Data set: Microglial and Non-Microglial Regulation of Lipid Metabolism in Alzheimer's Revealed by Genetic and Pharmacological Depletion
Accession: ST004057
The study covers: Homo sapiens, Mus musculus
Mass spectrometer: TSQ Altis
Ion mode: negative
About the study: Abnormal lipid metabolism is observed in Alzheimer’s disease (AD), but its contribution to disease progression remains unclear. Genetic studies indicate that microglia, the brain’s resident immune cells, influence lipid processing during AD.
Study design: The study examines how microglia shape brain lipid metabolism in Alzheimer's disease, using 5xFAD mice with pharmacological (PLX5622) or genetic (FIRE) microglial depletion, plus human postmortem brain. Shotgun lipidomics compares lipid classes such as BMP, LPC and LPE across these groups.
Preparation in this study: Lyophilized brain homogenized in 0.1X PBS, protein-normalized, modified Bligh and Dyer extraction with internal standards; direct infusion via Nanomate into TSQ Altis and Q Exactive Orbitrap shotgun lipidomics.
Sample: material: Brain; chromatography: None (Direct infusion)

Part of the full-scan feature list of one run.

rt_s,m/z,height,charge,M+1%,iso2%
2,943.1,5.3e4,-,-,-
2,858.7,5.2e4,-,-,-
2,899.9,4.8e4,-,-,-
2,813.7,4.0e4,-,-,-
2,884.7,4.0e4,-,-,-
2,907.9,3.1e4,-,-,-
2,880.6,3.0e4,-,-,-
2,879.4,2.9e4,-,-,-
2,922.4,2.9e4,-,-,-
2,915.1,2.7e4,-,-,-
2,934.4,2.3e4,-,-,-
2,933.4,2.1e4,-,-,-
6,775.2,1.2e5,1,49,-
6,664.4,8.0e4,1,50,-
6,747.4,6.8e4,1,76,-
6,816.5,6.6e4,-,-,-
6,692.3,6.2e4,-,-,-
6,730.2,6.0e4,-,-,-
6,693.4,5.2e4,-,-,-
6,704.1,4.6e4,1,46,-
6,646.3,4.4e4,-,-,-
6,666.2,4.4e4,-,-,-
6,885.6,4.0e4,-,-,-
6,850.6,4.0e4,1,57,-
6,645.1,3.8e4,-,-,-
6,702.3,3.8e4,1,58,-
6,764.4,3.7e4,1,64,-
6,761.1,3.5e4,-,-,-
6,881.4,3.5e4,-,-,-
6,976.2,3.2e4,-,-,-
6,780.5,3.2e4,-,-,-
6,636.2,3.1e4,-,-,-
6,826.7,3.1e4,1,77,-
6,637.3,3.0e4,-,-,-
6,853.3,3.0e4,-,-,-
6,973.7,3.0e4,-,-,-
6,959.0,2.9e4,-,-,-
6,992.7,2.8e4,-,-,-
6,919.0,2.8e4,-,-,-
6,683.5,2.7e4,-,-,-
6,804.9,2.7e4,-,-,-
6,818.6,2.6e4,-,-,-
6,719.4,2.4e4,-,-,-
6,891.6,2.4e4,-,-,-
6,828.4,2.3e4,-,-,-
6,852.3,2.2e4,-,-,-
6,717.8,1.9e4,-,-,-
7,857.3,6.1e4,1,83,-
7,688.4,5.3e4,-,-,-
7,725.3,4.7e4,-,-,-
7,792.6,4.6e4,-,-,-
7,712.2,4.2e4,-,-,-
7,993.6,4.1e4,-,-,-
7,878.5,3.8e4,-,-,-
7,921.6,3.7e4,-,-,-
7,887.3,3.6e4,-,-,-
7,903.2,3.5e4,-,-,-
7,695.4,3.4e4,1,48,-
7,759.3,3.4e4,-,-,-
7,701.2,3.3e4,-,-,-
7,806.4,3.2e4,-,-,-
7,969.4,3.1e4,-,-,-
7,880.3,3.0e4,-,-,-
7,677.3,2.9e4,-,-,-
7,864.6,2.9e4,1,81,-
7,663.3,2.7e4,-,-,-
7,971.2,2.6e4,-,-,-
7,706.0,2.5e4,-,-,-
7,645.8,2.4e4,-,-,-
7,874.5,2.4e4,-,-,-
7,718.3,2.4e4,-,-,-
7,786.7,2.4e4,-,-,-
7,894.3,2.2e4,-,-,-
7,934.2,2.2e4,-,-,-
7,968.4,2.1e4,-,-,-
8,762.3,6.1e4,-,-,-
8,775.5,6.1e4,-,-,-
8,747.3,5.8e4,-,-,-
8,816.3,5.5e4,-,-,-
8,840.4,5.1e4,-,-,-
8,750.4,4.9e4,-,-,-
8,917.3,4.5e4,-,-,-
8,810.5,4.3e4,1,79,-
8,624.2,3.8e4,-,-,-
8,746.3,3.7e4,-,-,-
8,943.3,3.7e4,-,-,-
8,762.9,3.6e4,-,-,-
8,862.1,3.5e4,-,-,-
8,888.0,3.5e4,-,-,-
8,942.5,3.5e4,-,-,-
8,946.4,3.4e4,-,-,-
8,761.5,3.4e4,-,-,-
8,839.1,3.4e4,-,-,-
8,889.7,3.3e4,-,-,-
8,745.3,3.2e4,-,-,-
8,814.5,3.0e4,-,-,-
8,919.4,3.0e4,-,-,-
8,711.7,2.9e4,-,-,-
8,951.1,2.9e4,-,-,-
8,619.3,2.9e4,-,-,-
